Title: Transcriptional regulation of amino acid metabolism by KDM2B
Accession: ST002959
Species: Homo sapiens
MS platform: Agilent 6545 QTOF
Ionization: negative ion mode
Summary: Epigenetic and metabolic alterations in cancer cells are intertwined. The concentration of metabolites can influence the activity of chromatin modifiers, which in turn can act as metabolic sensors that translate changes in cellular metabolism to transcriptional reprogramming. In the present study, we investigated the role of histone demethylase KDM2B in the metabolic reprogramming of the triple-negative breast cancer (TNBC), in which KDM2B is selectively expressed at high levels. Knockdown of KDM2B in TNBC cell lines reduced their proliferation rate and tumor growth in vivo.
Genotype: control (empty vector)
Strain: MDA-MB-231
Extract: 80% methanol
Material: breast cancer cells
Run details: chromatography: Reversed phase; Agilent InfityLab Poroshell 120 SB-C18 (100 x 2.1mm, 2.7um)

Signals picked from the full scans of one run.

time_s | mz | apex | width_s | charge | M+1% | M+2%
283 | 205.8391 | 3.7e4 | 24 | - | - | -
284 | 207.9306 | 4.6e4 | 173 | - | - | -
284 | 229.8818 | 4.2e4 | 24 | - | - | -
286 | 259.0012 | 4.0e4 | 9 | - | - | -
287 | 192.0329 | 6.8e4 | 6 | - | - | -
287 | 176.0376 | 3.4e5 | 5 | - | - | -
288 | 102.9553 | 9.8e4 | 25 | - | - | -
288 | 432.1083 | 7.0e4 | 7 | 1 | 24 | -
289 | 149.0267 | 1.3e5 | 5 | - | - | -
289 | 259.0483 | 4.2e4 | 4 | - | - | -
290 | 204.0871 | 3.6e5 | 4 | - | - | -
290 | 221.8510 | 6.7e4 | 22 | - | - | -
290 | 822.4027 | 5.4e4 | 4 | 1 | 39 | 11
290 | 161.0253 | 8.5e4 | 12 | - | - | -
291 | 385.2571 | 4.2e4 | 4 | 1 | 18 | -
292 | 258.1459 | 1.7e5 | 4 | - | - | -
292 | 305.0820 | 1.8e5 | 4 | - | - | -
292 | 321.0760 | 3.7e4 | 4 | - | - | -
293 | 309.1132 | 6.9e4 | 4 | 1 | 14 | -
293 | 314.0917 | 3.6e4 | 3 | - | - | -
294 | 295.0970 | 1.3e5 | 4 | 1 | 10 | 6
294 | 176.0244 | 1.2e5 | 36 | - | - | -
294 | 355.0969 | 4.3e4 | 4 | 1 | 23 | -
295 | 502.2521 | 1.2e5 | 4 | 1 | 24 | 4
295 | 160.8409 | 8.6e4 | 66 | - | - | -
295 | 232.0644 | 5.6e4 | 5 | - | - | -
295 | 170.8321 | 5.4e4 | 67 | - | - | -
295 | 382.1010 | 1.4e5 | 4 | 1 | 14 | -
295 | 162.8380 | 8.5e4 | 26 | - | - | -
296 | 204.0173 | 1.2e5 | 5 | - | - | -
296 | 390.1351 | 4.1e4 | 5 | 1 | 18 | -
297 | 235.9261 | 8.6e4 | 235 | - | - | -
297 | 491.1829 | 5.7e4 | 4 | 1 | 19 | -
298 | 143.0701 | 1.6e5 | 6 | - | - | -
298 | 421.1728 | 3.7e4 | 5 | - | - | -
299 | 187.0604 | 1.4e5 | 6 | - | - | -
299 | 230.0696 | 1.2e5 | 5 | - | - | -
299 | 434.2140 | 5.1e4 | 5 | 1 | 31 | -
299 | 229.0718 | 4.1e4 | 9 | - | - | -
300 | 235.0220 | 7.2e4 | 30 | - | - | -
300 | 189.0182 | 6.6e4 | 122 | - | - | -
301 | 429.1544 | 2.7e5 | 4 | 1 | 25 | 4
301 | 365.1359 | 1.7e5 | 6 | 1 | 21 | -
301 | 333.0403 | 1.0e5 | 5 | 1 | 18 | -
301 | 301.0600 | 7.8e4 | 4 | - | - | -
301 | 188.0215 | 5.3e4 | 47 | - | - | -
301 | 401.1126 | 4.6e4 | 5 | 1 | 17 | 26
301 | 261.0419 | 3.6e5 | 7 | - | - | -
301 | 221.0927 | 1.4e5 | 3 | 1 | 12 | -
301 | 231.0872 | 1.3e5 | 5 | - | - | -
301 | 190.0180 | 1.2e5 | 7 | - | - | -
301 | 147.0288 | 1.1e5 | 16 | - | - | -
301 | 144.0654 | 1.1e5 | 3 | - | - | -
301 | 234.0255 | 9.4e4 | 297 | - | - | -
301 | 349.0135 | 8.4e4 | 5 | 1 | 18 | 11
301 | 161.0446 | 8.1e4 | 7 | - | - | -
301 | 220.0294 | 7.0e4 | 29 | - | - | -
301 | 279.0209 | 5.5e4 | 3 | - | - | -
301 | 142.0650 | 4.7e4 | 4 | - | - | -
301 | 354.5358 | 4.3e4 | 4 | - | - | -
301 | 357.0212 | 4.1e4 | 5 | - | - | -
301 | 491.1258 | 3.9e4 | 3 | 1 | 26 | -
301 | 267.0095 | 3.8e4 | 36 | - | - | -
302 | 287.0447 | 5.5e4 | 5 | - | - | -
303 | 144.0338 | 7.2e4 | 25 | - | - | -
303 | 233.0302 | 4.8e4 | 74 | - | - | -
304 | 337.1046 | 5.5e4 | 4 | 1 | 21 | -
304 | 364.1521 | 9.4e4 | 4 | - | - | -
305 | 268.0829 | 7.4e4 | 3 | - | - | -
305 | 316.1513 | 5.6e4 | 4 | - | - | -
305 | 293.1507 | 1.6e5 | 4 | 1 | 16 | -
305 | 401.1684 | 9.5e4 | 3 | 1 | 15 | -
308 | 145.0301 | 2.4e5 | 65 | - | - | -
308 | 161.0253 | 7.6e4 | 10 | - | - | -
308 | 221.8511 | 5.4e4 | 32 | - | - | -
308 | 229.1555 | 1.7e5 | 5 | 1 | 12 | -
311 | 604.9054 | 4.4e4 | 114 | - | - | -
311 | 232.0644 | 4.2e4 | 10 | - | - | -
311 | 197.8072 | 3.7e5 | 34 | - | - | -
311 | 195.8101 | 3.1e5 | 34 | - | - | -
311 | 199.8043 | 1.8e5 | 35 | - | - | -
312 | 345.1784 | 1.2e5 | 5 | 1 | 17 | -
312 | 390.1347 | 6.1e4 | 4 | 1 | 16 | -
312 | 305.9154 | 3.7e4 | 4 | - | - | -
312 | 249.0380 | 8.3e4 | 5 | 1 | 22 | -
312 | 135.0440 | 6.8e4 | 2 | - | - | -
312 | 295.0608 | 5.5e4 | 4 | - | - | -
312 | 294.0645 | 3.8e4 | 4 | - | - | -
313 | 171.0112 | 5.4e4 | 3 | - | - | -
314 | 309.1132 | 6.1e4 | 4 | 1 | 13 | -
314 | 318.1671 | 5.7e4 | 4 | - | - | -
314 | 201.8015 | 4.0e4 | 34 | - | - | -
314 | 301.0963 | 3.7e4 | 4 | - | - | -
315 | 504.2143 | 7.2e4 | 3 | 1 | 24 | -
317 | 158.0811 | 8.9e4 | 5 | - | - | -
317 | 319.0968 | 6.3e4 | 4 | - | - | -
318 | 693.7254 | 5.3e4 | 4 | 2 | 56 | -
318 | 223.8484 | 5.1e4 | 34 | - | - | -
318 | 227.1032 | 1.7e5 | 4 | 1 | 12 | -
319 | 99.0438 | 1.3e5 | 4 | - | - | -
319 | 127.0388 | 3.7e4 | 51 | - | - | -
319 | 346.1621 | 3.7e4 | 4 | - | - | -
321 | 315.0965 | 4.3e4 | 4 | - | - | -
321 | 329.0911 | 3.8e4 | 4 | - | - | -
322 | 143.0701 | 5.4e4 | 170 | - | - | -
322 | 135.0093 | 4.1e4 | 86 | - | - | -
322 | 302.1355 | 5.8e4 | 5 | - | - | -
322 | 258.0417 | 5.4e4 | 4 | - | - | -
322 | 98.9476 | 5.1e4 | 139 | - | - | -
323 | 188.0378 | 1.2e5 | 4 | - | - | -
323 | 142.0497 | 5.8e4 | 5 | - | - | -
323 | 350.8963 | 5.5e4 | 4 | 1 | 6 | 91
323 | 226.0307 | 4.9e4 | 4 | - | - | -
323 | 148.0428 | 4.3e4 | 4 | - | - | -
323 | 422.1932 | 1.1e5 | 4 | 1 | 26 | 5
323 | 206.0487 | 1.0e5 | 7 | - | - | -
323 | 220.0645 | 6.6e4 | 2 | - | - | -
323 | 542.2613 | 5.1e4 | 4 | 1 | 33 | -
323 | 547.9584 | 3.9e4 | 128 | - | - | -
326 | 308.1350 | 4.7e4 | 3 | - | - | -
326 | 291.0989 | 1.7e5 | 4 | - | - | -
326 | 229.8818 | 3.6e4 | 76 | - | - | -
327 | 330.1678 | 8.9e4 | 5 | 1 | 17 | -
328 | 117.0179 | 1.4e5 | 31 | - | - | -
328 | 411.1895 | 1.2e5 | 7 | 1 | 22 | -
328 | 222.0769 | 4.1e4 | 4 | - | - | -
331 | 275.1041 | 5.0e4 | 4 | - | - | -
332 | 157.0497 | 1.9e5 | 8 | - | - | -
332 | 365.1359 | 3.7e4 | 4 | - | - | -
332 | 116.9273 | 1.3e5 | 13 | - | - | -
333 | 159.0098 | 6.6e4 | 6 | - | - | -
334 | 388.1729 | 4.7e4 | 5 | 1 | 18 | -
334 | 161.0446 | 7.4e4 | 395 | - | - | -
334 | 250.0756 | 4.9e4 | 5 | - | - | -
334 | 221.9466 | 3.7e4 | 9 | - | - | -
335 | 98.0597 | 2.2e5 | 4 | - | - | -
335 | 265.1327 | 1.3e5 | 4 | 1 | 13 | -
335 | 244.0258 | 3.8e4 | 5 | - | - | -
335 | 297.1433 | 3.7e4 | 4 | 1 | 16 | -
335 | 158.0813 | 3.1e5 | 5 | - | - | -
335 | 300.9038 | 9.6e4 | 5 | 1 | 6 | 67
335 | 178.0335 | 8.2e4 | 5 | - | - | -
336 | 267.0812 | 1.1e5 | 4 | 1 | 16 | -
336 | 171.0653 | 5.5e4 | 73 | - | - | -
338 | 215.0556 | 4.2e4 | 5 | - | - | -
339 | 296.0822 | 1.7e5 | 4 | - | - | -
339 | 158.9774 | 6.5e4 | 3 | - | - | -
339 | 188.0216 | 5.2e4 | 21 | - | - | -
339 | 410.0920 | 3.8e4 | 4 | - | - | -
340 | 358.0827 | 4.0e4 | 5 | - | - | -
340 | 293.1507 | 9.8e4 | 4 | 1 | 15 | -
340 | 137.0232 | 8.6e4 | 7 | - | - | -
340 | 597.1695 | 4.0e4 | 5 | 1 | 42 | -
340 | 726.2145 | 3.9e4 | 4 | 1 | 36 | 12
342 | 252.0880 | 1.2e5 | 4 | - | - | -
342 | 125.0596 | 3.9e4 | 21 | - | - | -
342 | 317.1251 | 3.9e4 | 5 | 1 | 14 | -
343 | 427.1249 | 9.5e4 | 4 | 2 | 41 | -
343 | 235.0220 | 7.1e4 | 32 | - | - | -
343 | 176.0241 | 6.7e4 | 17 | - | - | -
344 | 146.9376 | 9.1e4 | 23 | - | - | -
344 | 500.2059 | 7.4e4 | 4 | 2 | 53 | -
345 | 615.2094 | 5.4e4 | 4 | 1 | 34 | -
345 | 491.6453 | 4.2e4 | 6 | 2 | 57 | -
346 | 516.1765 | 9.5e4 | 4 | 1 | 26 | -
346 | 419.2421 | 7.2e4 | 4 | 1 | 26 | -
346 | 331.1414 | 5.7e4 | 5 | - | - | -
346 | 259.0011 | 7.7e4 | 53 | - | - | -
347 | 525.1660 | 3.5e5 | 4 | 1 | 21 | 3
347 | 275.1041 | 1.1e5 | 4 | - | - | -
347 | 215.0920 | 3.9e4 | 9 | - | - | -
348 | 197.0426 | 3.0e5 | 6 | 1 | 10 | -
348 | 235.0798 | 1.3e5 | 5 | - | - | -
348 | 85.0644 | 5.0e4 | 5 | - | - | -
348 | 274.9862 | 4.6e4 | 5 | - | - | -
348 | 281.1003 | 4.4e4 | 5 | - | - | -
348 | 187.0134 | 1.1e5 | 6 | - | - | -
348 | 221.8511 | 4.8e4 | 17 | - | - | -
350 | 249.0379 | 4.4e4 | 4 | - | - | -
351 | 188.0920 | 2.9e5 | 5 | - | - | -
351 | 426.1349 | 4.0e4 | 4 | 1 | 27 | -
352 | 260.0457 | 8.6e4 | 14 | - | - | -
352 | 357.2505 | 3.8e4 | 4 | 1 | 17 | -
353 | 215.0819 | 1.1e5 | 4 | - | - | -
353 | 343.0966 | 5.4e4 | 4 | 1 | 19 | -
354 | 116.9273 | 1.3e5 | 7 | - | - | -
354 | 220.0294 | 7.1e4 | 31 | - | - | -
355 | 328.1513 | 5.9e4 | 4 | - | - | -
355 | 263.1402 | 3.7e4 | 3 | 1 | 20 | -
356 | 245.1032 | 1.6e5 | 48 | - | - | -
356 | 131.0336 | 7.2e4 | 19 | - | - | -
356 | 255.0875 | 4.9e4 | 19 | - | - | -
356 | 127.0751 | 4.9e4 | 38 | - | - | -
357 | 164.9264 | 1.1e5 | 19 | - | - | -
358 | 235.0221 | 7.4e4 | 19 | - | - | -
358 | 332.1255 | 4.6e4 | 4 | - | - | -
358 | 220.0645 | 2.1e5 | 4 | - | - | -
358 | 245.0596 | 1.7e5 | 2 | - | - | -
358 | 199.0716 | 5.9e4 | 5 | 1 | 9 | -
359 | 146.9376 | 8.9e4 | 4 | - | - | -
